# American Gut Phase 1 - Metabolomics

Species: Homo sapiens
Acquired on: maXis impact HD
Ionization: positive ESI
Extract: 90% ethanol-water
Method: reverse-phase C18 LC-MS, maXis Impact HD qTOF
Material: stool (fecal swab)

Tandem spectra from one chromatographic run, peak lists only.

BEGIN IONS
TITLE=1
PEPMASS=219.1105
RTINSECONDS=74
90.0508 34
159.9186 15
176.9924 17
184.0987 13
191.0627 11
202.1152 50
205.1655 16
207.9464 14
217.1024 100
219.1106 12
END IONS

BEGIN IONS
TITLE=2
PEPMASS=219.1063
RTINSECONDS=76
90.0557 26
125.9843 24
152.9277 25
157.9154 33
176.1275 29
184.0989 21
196.0029 28
202.0880 24
204.1122 27
217.1029 100
END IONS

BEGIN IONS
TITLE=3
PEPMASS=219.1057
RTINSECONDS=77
90.0558 21
103.0775 31
125.9801 14
132.0696 28
136.9887 22
165.0044 21
177.0018 19
217.1034 80
219.1090 100
END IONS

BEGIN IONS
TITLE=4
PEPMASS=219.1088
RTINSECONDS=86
89.0616 28
154.9430 18
168.9220 16
176.9328 18
196.9573 16
200.9250 11
202.1166 11
217.0756 13
217.1066 100
219.1079 70
END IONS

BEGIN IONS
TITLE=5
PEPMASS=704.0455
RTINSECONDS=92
80.9481 8
84.9554 11
331.8945 13
375.0532 8
420.9373 8
449.1964 9
504.2482 7
602.0186 11
644.0129 100
645.0105 17
END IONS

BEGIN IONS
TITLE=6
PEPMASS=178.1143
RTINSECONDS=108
91.0544 100
105.0364 29
112.9900 21
119.0481 91
128.9490 35
158.9649 31
END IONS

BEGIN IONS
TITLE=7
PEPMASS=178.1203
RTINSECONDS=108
119.0501 14
131.9973 9
149.0043 4
149.0275 5
162.9812 12
178.1228 100
END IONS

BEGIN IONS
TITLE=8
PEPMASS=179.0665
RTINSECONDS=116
91.0581 100
119.0508 72
136.9274 69
174.9953 67
END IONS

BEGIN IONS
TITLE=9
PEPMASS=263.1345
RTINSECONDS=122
130.0545 4
209.9818 4
261.1314 100
263.1351 20
END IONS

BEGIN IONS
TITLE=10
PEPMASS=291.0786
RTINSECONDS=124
123.1144 8
124.0894 9
162.9993 10
179.0386 9
192.0335 8
197.9316 8
221.0721 17
231.0889 15
289.0875 100
291.0794 58
END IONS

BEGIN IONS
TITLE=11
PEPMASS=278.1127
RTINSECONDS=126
81.0667 28
126.0455 19
135.0514 23
144.1014 22
218.1017 21
233.0669 19
251.0723 29
258.9543 19
276.1150 100
278.1132 82
END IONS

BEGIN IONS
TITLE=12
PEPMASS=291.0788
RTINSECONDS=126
104.0588 9
115.0074 10
160.0277 8
166.0659 8
171.1418 8
231.0802 10
273.1151 9
278.0591 8
289.0924 100
291.0799 60
END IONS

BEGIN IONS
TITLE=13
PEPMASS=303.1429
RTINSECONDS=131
190.9936 8
194.9377 10
232.9373 8
232.9768 8
244.1876 8
281.0070 9
293.0337 10
294.9058 10
301.1002 9
303.1386 100
END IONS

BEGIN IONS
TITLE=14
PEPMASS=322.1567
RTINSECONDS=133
96.0916 5
138.0259 8
188.0955 9
265.8740 6
296.9406 13
300.1828 7
303.1408 100
304.1547 7
320.1352 8
322.1555 46
END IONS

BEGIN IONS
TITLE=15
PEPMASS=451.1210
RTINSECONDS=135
84.0828 6
241.0696 5
277.1734 5
307.9444 5
325.2115 7
331.1892 6
355.8495 7
389.4108 7
449.2781 6
451.1219 100
END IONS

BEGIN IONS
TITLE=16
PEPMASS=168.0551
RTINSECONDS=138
84.9622 13
115.0086 11
117.0393 6
135.0482 6
139.0510 21
142.9989 6
145.0162 6
148.0590 7
155.0459 17
168.0550 100
END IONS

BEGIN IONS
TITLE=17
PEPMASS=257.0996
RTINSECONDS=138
133.0806 5
167.0350 5
176.9808 4
181.0842 5
190.8811 3
204.9248 3
215.9244 4
239.1512 5
251.0184 4
257.1019 100
END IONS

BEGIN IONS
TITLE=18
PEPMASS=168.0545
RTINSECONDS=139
84.9597 7
95.0289 6
100.9888 8
139.0522 10
142.9696 5
146.0434 12
147.0297 7
148.0537 6
155.0455 10
168.0545 100
END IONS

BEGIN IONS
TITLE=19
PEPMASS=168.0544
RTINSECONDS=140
84.9601 21
100.9899 4
109.0632 4
117.0409 4
126.0483 14
139.0513 9
144.9862 4
155.0468 4
162.0052 5
168.0552 100
END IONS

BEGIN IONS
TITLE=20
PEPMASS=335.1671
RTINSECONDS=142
150.0950 8
177.0837 9
272.1231 9
303.1380 41
323.2410 7
329.9946 8
333.0897 12
333.1155 27
333.1468 28
335.1644 100
END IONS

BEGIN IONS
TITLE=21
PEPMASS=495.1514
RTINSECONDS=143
92.0602 6
173.0121 5
230.9104 6
283.9647 8
375.2054 5
405.0302 6
455.3265 6
472.9978 5
478.7583 5
495.1490 100
END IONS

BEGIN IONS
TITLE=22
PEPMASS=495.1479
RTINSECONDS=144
77.0383 4
80.9468 4
163.0297 3
180.1014 5
195.0585 6
375.2040 12
387.0252 4
431.1973 4
493.2437 3
495.1501 100
END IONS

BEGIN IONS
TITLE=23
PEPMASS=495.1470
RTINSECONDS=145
133.0931 7
183.0802 19
200.0723 6
251.0683 5
342.0345 6
375.1913 11
385.1427 5
417.2074 6
421.1259 6
495.1479 100
END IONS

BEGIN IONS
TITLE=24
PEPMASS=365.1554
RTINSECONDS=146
170.0788 2
187.0583 3
231.8621 2
277.0947 3
320.1479 3
347.1667 3
363.1623 79
365.1552 100
END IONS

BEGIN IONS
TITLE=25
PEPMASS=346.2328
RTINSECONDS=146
89.0598 41
133.0858 41
134.0892 3
177.1116 19
221.1378 5
239.1494 3
327.2009 100
328.2038 28
329.2063 4
344.2305 4
END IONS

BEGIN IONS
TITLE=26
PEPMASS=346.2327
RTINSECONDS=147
89.0598 25
133.0858 34
134.0887 3
177.1122 17
221.1378 5
283.1744 4
327.2009 100
328.2041 25
329.2056 4
344.2279 7
END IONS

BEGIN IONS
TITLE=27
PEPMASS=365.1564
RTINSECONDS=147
305.1560 12
306.1625 4
363.1621 100
365.1577 32
END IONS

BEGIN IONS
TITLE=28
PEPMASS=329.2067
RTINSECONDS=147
89.0599 100
90.0629 7
133.0858 98
134.0891 8
177.1125 42
178.1141 7
221.1391 10
239.1479 6
283.1733 11
327.2010 95
END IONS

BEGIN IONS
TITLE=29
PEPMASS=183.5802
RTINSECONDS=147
104.0294 11
121.1037 13
124.9887 15
126.0486 27
139.0514 25
141.9580 18
145.0171 23
159.9855 11
161.0655 100
163.0294 23
END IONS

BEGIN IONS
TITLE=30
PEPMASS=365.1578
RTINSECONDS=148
305.1561 12
363.1622 100
365.1602 12
END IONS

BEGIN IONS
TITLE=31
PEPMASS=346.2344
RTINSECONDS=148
89.0598 40
90.0627 3
133.0857 41
134.0893 4
177.1116 21
221.1378 4
327.2007 100
328.2046 26
329.2044 4
344.2281 6
END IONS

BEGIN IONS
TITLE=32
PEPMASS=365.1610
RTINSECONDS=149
305.1571 15
363.1617 100
365.1655 8
END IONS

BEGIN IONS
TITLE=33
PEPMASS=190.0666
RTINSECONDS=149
100.9916 6
137.0340 6
138.0297 6
139.0528 34
140.9108 8
145.0174 9
146.0606 10
161.0653 35
168.0505 6
190.0683 100
END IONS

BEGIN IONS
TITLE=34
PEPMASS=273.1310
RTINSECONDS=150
77.0294 4
127.1126 4
130.0475 5
140.1463 5
175.0851 5
183.1768 5
195.0889 4
236.0288 4
271.1543 4
273.1308 100
END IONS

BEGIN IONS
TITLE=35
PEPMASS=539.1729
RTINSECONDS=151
180.0477 3
231.0444 4
239.0818 3
317.1971 3
419.2241 10
420.2274 5
437.2272 9
449.1154 3
487.3876 3
539.1754 100
END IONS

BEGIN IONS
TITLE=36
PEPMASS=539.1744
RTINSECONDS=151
149.0384 6
257.0334 7
265.0878 6
277.3041 7
349.2027 5
419.2255 11
437.2371 10
439.2393 10
523.2495 10
539.1784 100
END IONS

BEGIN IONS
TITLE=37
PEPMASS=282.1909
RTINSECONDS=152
79.0589 4
89.0595 19
133.0868 20
176.0674 5
177.1144 11
235.0830 4
240.9042 4
265.1044 5
265.1593 10
282.1880 100
END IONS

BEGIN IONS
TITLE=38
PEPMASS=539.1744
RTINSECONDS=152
125.0040 11
138.9862 9
144.0441 9
201.0203 8
283.1762 9
454.0447 10
505.9086 10
523.2473 15
524.2642 8
539.1719 100
END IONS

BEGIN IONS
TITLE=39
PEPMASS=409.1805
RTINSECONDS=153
407.1893 100
409.1851 74
END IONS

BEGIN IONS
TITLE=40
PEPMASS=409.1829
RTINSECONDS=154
407.1888 46
409.1826 100
END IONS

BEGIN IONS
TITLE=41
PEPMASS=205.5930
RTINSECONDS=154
143.0040 15
144.9885 7
145.0155 10
161.0638 67
163.0271 10
168.0501 7
183.0782 100
184.0800 7
188.0339 7
189.0440 12
END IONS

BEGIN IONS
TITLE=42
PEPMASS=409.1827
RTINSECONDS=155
349.1832 8
407.1888 100
409.1842 43
END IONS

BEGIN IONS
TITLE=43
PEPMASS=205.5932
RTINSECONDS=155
75.9539 10
117.0381 12
139.0499 15
145.0153 33
161.0650 54
163.0304 29
174.0737 9
183.0767 100
184.0698 9
189.0434 30
END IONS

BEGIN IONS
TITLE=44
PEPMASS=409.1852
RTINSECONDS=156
349.1824 14
407.1888 100
409.1856 14
END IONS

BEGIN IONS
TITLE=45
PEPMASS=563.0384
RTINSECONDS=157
271.0377 3
293.0128 100
294.0133 14
295.0079 11
311.0221 3
481.2606 25
482.2579 4
END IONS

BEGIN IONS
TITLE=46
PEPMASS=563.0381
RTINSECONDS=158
271.0308 6
293.0134 100
294.0146 13
295.0053 4
481.2619 15
END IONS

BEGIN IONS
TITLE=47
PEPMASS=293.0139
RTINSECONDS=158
128.0783 7
134.0543 9
156.0105 7
163.0755 8
168.9572 6
193.1376 11
202.1043 14
223.0320 8
291.1066 8
293.0161 100
END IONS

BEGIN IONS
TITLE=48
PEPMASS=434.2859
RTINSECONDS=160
89.0599 31
133.0858 36
177.1119 19
221.1380 7
265.1650 4
371.2257 4
415.2536 100
416.2570 25
417.2598 5
432.2796 32
END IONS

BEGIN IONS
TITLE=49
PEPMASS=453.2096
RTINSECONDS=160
151.9859 2
215.0426 2
364.9984 2
379.1096 2
404.6564 2
406.2995 2
409.8112 2
451.1594 2
451.2123 47
453.2088 100
END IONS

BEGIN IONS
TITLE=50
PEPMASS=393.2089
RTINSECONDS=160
84.0791 9
204.9752 7
241.0079 9
271.0253 10
313.1033 8
347.1800 8
357.2943 8
358.0162 10
391.2072 17
393.2068 100
END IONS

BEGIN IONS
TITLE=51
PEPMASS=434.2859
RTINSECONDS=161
89.0597 29
133.0856 33
177.1117 19
221.1377 8
265.1648 3
371.2266 4
415.2537 100
416.2570 24
417.2606 6
432.2803 35
END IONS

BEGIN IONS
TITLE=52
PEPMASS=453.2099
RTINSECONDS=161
451.2140 54
453.2097 100
END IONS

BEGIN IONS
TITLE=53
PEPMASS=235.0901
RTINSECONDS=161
138.0327 9
138.1790 10
147.0381 29
161.0632 13
181.0619 9
182.0620 9
205.0144 17
205.0767 11
213.0751 12
235.0921 100
END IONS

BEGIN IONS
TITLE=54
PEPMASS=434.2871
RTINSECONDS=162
89.0598 26
133.0858 34
177.1120 19
221.1382 7
371.2275 3
415.2540 100
416.2572 24
417.2585 5
432.2805 33
END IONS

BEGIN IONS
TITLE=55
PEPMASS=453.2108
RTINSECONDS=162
393.2097 9
451.2152 100
453.2105 26
END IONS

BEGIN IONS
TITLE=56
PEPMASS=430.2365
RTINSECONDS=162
89.0596 40
103.0388 3
133.0858 37
177.1117 18
221.1382 6
265.1641 4
371.2279 4
415.2540 100
416.2579 12
END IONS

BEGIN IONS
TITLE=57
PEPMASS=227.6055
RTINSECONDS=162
145.0148 7
161.0644 24
162.0681 7
163.0292 25
171.0351 6
183.0783 41
189.0424 21
205.0195 6
205.0912 100
207.0511 36
END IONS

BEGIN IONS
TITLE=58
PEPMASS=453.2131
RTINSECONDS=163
393.2092 12
451.2153 100
453.2139 9
END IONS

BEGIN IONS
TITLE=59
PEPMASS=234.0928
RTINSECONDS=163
139.0616 13
149.0224 6
161.0667 27
168.0554 6
174.0696 6
183.0758 16
205.0151 8
205.0909 21
213.0782 8
234.0940 100
END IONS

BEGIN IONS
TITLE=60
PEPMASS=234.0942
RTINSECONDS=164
100.9939 8
145.0191 8
147.0402 9
148.0543 9
155.0462 9
161.0630 39
183.0731 10
193.0994 7
207.0556 12
234.0923 100
END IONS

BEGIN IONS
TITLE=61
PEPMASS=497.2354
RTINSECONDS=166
150.0925 1
277.9702 1
439.8671 1
451.2172 1
495.1713 1
495.2418 30
497.2363 100
END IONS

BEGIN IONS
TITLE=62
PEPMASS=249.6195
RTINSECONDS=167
107.0832 6
139.0518 13
145.0169 37
181.0365 13
183.0759 16
189.0458 15
205.0920 31
207.0523 22
227.1037 100
233.0683 28
END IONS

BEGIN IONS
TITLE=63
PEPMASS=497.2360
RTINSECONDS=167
437.2390 9
495.2419 78
497.2360 100
END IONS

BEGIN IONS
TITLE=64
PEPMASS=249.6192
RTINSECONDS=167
145.0175 22
161.0644 43
163.0269 20
183.0802 39
189.0431 41
205.0909 25
206.0957 12
207.0538 42
227.1049 100
233.0712 50
END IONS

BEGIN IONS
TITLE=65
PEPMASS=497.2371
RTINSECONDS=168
437.2349 11
495.2410 100
497.2374 27
END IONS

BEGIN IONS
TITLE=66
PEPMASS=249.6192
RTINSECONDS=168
133.0832 8
145.0176 19
152.0576 7
183.0797 21
189.0419 45
205.0914 30
207.0550 19
227.1035 100
233.0412 7
233.0693 18
END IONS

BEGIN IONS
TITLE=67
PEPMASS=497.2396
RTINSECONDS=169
437.2366 10
495.2413 100
497.2403 8
END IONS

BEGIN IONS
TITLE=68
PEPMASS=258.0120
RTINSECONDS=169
117.0401 3
160.9774 3
165.0181 3
186.9863 4
188.9782 5
210.9800 3
212.9827 3
256.0170 8
256.1090 4
258.0121 100
END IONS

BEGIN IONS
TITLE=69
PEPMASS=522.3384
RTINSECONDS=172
89.0596 31
133.0858 35
177.1114 18
221.1377 7
265.1634 4
503.3057 99
504.3096 24
505.3117 5
520.3328 100
522.3388 6
END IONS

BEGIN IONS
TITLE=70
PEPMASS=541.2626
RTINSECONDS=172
256.0090 1
257.0184 1
257.0636 1
388.9568 1
498.2119 1
499.0362 1
538.4412 1
539.1893 1
539.2651 28
541.2610 100
END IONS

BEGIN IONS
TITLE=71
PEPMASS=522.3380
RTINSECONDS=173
89.0598 31
133.0857 36
177.1118 20
221.1378 7
265.1640 5
503.3060 100
504.3088 23
505.3116 5
520.3328 98
522.3377 5
END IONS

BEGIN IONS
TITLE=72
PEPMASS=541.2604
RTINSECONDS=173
256.0135 2
481.2634 2
539.2670 48
541.2625 100
END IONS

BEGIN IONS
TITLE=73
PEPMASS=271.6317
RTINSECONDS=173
161.0650 22
163.0280 19
183.0780 30
189.0429 34
205.0919 27
207.0544 37
227.1055 30
233.0684 55
249.1172 100
251.0789 22
END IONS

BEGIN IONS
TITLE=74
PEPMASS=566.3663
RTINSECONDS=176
89.0596 31
133.0856 32
177.1119 14
221.1378 4
265.1642 3
547.3324 68
548.3363 16
549.3399 4
564.3589 100
566.3634 5
END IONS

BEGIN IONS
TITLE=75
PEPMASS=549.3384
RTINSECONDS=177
89.0596 68
133.0857 89
134.0903 6
177.1119 50
221.1375 18
265.1638 10
309.1919 6
503.3045 7
547.3322 100
549.3378 7
END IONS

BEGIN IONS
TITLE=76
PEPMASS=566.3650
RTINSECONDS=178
89.0598 25
133.0858 26
177.1118 13
221.1382 5
547.3324 66
548.3358 17
549.3371 4
564.3594 100
566.3652 7
END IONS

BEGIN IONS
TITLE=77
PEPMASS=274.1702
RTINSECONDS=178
80.0552 49
89.0612 100
102.0669 58
111.0753 12
124.0842 34
133.0873 81
140.0048 11
155.0985 13
177.1141 45
199.1157 15
END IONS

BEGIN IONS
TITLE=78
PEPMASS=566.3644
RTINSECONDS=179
89.0599 30
133.0857 34
177.1114 14
221.1366 4
547.3327 62
548.3366 16
549.3382 4
564.3590 100
566.3648 6
END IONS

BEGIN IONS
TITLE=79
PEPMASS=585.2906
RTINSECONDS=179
525.2879 12
583.2941 100
585.2909 16
END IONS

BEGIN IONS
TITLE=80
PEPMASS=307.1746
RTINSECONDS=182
89.0603 100
133.0872 51
134.0873 18
144.0766 47
155.0992 13
166.0920 34
177.1114 12
188.1108 9
221.1387 15
295.1295 7
END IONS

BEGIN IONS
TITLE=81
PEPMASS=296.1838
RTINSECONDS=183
80.0543 21
89.0596 80
102.0680 23
124.0818 23
133.0857 100
134.0859 8
146.0928 15
155.0998 29
177.1133 31
238.1172 5
END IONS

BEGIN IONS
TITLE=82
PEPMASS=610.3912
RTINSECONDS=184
89.0600 34
133.0855 30
177.1119 11
591.3585 44
592.3644 11
593.3617 4
608.3856 100
610.3939 7
END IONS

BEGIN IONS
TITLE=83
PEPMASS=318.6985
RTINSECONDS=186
80.0545 19
89.0598 100
102.0675 28
111.0740 6
124.0806 26
133.0856 78
155.0995 27
177.1122 31
199.1261 6
221.1383 12
END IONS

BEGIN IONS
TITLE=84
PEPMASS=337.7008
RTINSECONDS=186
89.0603 100
133.0852 81
144.0777 48
166.0900 77
177.1117 29
188.1044 32
210.1160 43
277.0977 21
315.1595 19
329.1861 21
END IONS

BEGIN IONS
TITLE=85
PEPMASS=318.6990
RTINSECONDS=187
80.0546 13
89.0597 100
90.0612 6
102.0680 32
124.0810 18
133.0858 82
146.0939 8
155.0994 24
177.1124 37
221.1391 9
END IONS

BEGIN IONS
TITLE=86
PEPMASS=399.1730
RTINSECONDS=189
84.0815 40
89.0624 2
98.0982 2
133.0853 3
158.0599 2
160.0753 11
262.1463 2
301.0722 4
378.1516 2
399.1733 100
END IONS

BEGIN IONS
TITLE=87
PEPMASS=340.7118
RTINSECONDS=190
80.0549 21
89.0597 100
102.0675 18
124.0809 22
133.0855 77
146.0936 8
155.0994 25
177.1117 38
199.1244 5
221.1391 11
END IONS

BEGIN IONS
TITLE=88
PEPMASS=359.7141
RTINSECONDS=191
89.0598 100
133.0851 66
144.0763 39
166.0886 46
177.1123 28
188.1039 47
210.1165 19
232.1295 18
337.1704 12
351.1988 43
END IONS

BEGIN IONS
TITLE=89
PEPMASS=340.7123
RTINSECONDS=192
80.0549 20
89.0597 100
102.0689 18
124.0802 17
133.0857 97
146.0939 10
155.0993 26
177.1123 48
199.1258 9
221.1383 12
END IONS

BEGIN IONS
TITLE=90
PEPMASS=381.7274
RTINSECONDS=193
89.0597 100
133.0849 65
144.0766 26
166.0908 56
177.1116 38
188.1030 31
210.1160 24
232.1302 25
254.1421 17
373.2141 56
END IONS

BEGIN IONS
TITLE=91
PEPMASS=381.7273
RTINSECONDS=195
89.0596 100
133.0847 84
144.0771 44
166.0902 34
177.1123 41
188.1029 43
210.1159 26
221.1402 15
232.1277 17
373.2135 38
END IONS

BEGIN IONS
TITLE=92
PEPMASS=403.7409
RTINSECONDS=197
89.0597 100
133.0858 88
144.0780 30
166.0909 48
177.1117 47
188.1032 50
210.1168 23
384.2367 23
395.2274 58
395.7299 28
END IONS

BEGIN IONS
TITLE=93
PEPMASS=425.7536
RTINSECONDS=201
89.0597 75
133.0855 100
144.0781 20
166.0886 25
177.1133 56
188.1037 33
210.1156 25
254.1413 19
406.2493 24
417.2443 46
END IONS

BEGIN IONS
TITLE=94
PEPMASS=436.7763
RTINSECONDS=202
89.0600 100
133.0855 89
155.0983 18
166.0910 13
177.1119 55
188.1039 10
199.1260 15
221.1384 32
243.1493 10
435.2234 46
END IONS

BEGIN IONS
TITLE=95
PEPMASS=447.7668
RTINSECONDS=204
89.0598 100
133.0870 86
166.0902 63
177.1112 53
188.1030 56
210.1162 31
221.1375 42
232.1298 25
254.1420 38
439.2521 68
END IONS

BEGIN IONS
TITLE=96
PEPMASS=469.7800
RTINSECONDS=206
89.0606 84
133.0858 100
144.0765 29
166.0897 34
177.1115 40
188.1036 23
210.1137 24
232.1297 21
254.1414 26
461.2634 49
END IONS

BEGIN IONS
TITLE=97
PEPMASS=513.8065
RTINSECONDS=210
89.0599 79
133.0857 100
177.1107 46
188.1049 53
221.1372 27
232.1293 24
502.8185 36
505.2946 54
505.7962 27
513.8081 27
END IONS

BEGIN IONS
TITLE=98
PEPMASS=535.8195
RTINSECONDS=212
89.0587 80
133.0849 100
177.1118 72
188.1024 36
232.1284 53
276.1547 28
524.8382 27
525.3290 49
527.3069 78
535.8189 46
END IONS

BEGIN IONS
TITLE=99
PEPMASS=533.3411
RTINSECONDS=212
89.0591 100
133.0849 90
144.0773 34
177.1115 52
188.1010 51
221.1402 19
232.1301 28
524.8292 83
525.3278 30
527.3013 47
END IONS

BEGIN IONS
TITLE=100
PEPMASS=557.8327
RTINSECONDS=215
89.0592 95
133.0851 85
177.1120 49
188.1048 21
221.1370 50
538.3268 28
547.3465 28
549.3208 45
549.8170 31
557.8325 100
END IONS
